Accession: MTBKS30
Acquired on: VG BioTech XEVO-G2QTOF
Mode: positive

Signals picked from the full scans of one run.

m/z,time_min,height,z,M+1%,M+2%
641.899,0.75,2.1e3,-,-,-
153.033,0.75,3.1e3,-,-,-
132.998,0.75,8.4e3,-,-,-
639.886,0.75,5.3e3,-,-,-
218.983,0.75,3.7e3,-,-,-
129.020,0.75,5.3e3,-,-,-
128.019,0.76,2.8e4,-,-,-
110.008,0.76,8.2e4,-,-,-
223.989,0.76,3.5e4,-,-,-
201.974,0.76,1.3e4,-,-,-
224.990,0.76,1.1e4,-,-,-
203.972,0.76,2.3e3,-,-,-
200.973,0.76,4.3e4,-,-,-
182.962,0.76,2.0e4,-,-,-
151.035,0.76,1.8e4,1,19,-
114.987,0.76,8.5e3,1,17,17
184.960,0.76,6.3e3,-,-,-
383.929,0.76,3.9e3,-,-,-
269.948,0.76,2.6e3,-,-,-
638.885,0.76,5.8e3,-,-,-
183.963,0.76,5.6e3,-,-,-
384.927,0.76,5.5e3,1,37,28
105.003,0.76,3.6e3,-,-,-
241.999,0.76,2.4e3,-,-,-
225.987,0.76,1.1e4,1,20,-
640.883,0.76,7.3e3,1,64,42
410.923,0.76,2.7e3,-,-,-
111.009,0.76,1.4e4,-,-,-
202.971,0.76,1.4e4,-,-,-
112.006,0.76,1.4e4,1,4,-
382.928,0.76,6.8e3,-,-,-
156.014,0.77,3.3e3,1,20,18
86.992,0.77,7.5e3,-,-,-
130.016,0.77,4.5e3,-,-,-
268.948,0.77,5.6e3,-,-,-
270.946,0.77,3.1e3,-,-,-
384.922,0.77,3.5e3,-,-,-
638.872,0.78,2.6e3,-,-,-
236.905,0.80,5.7e3,1,11,28
518.811,0.80,2.7e3,1,40,50
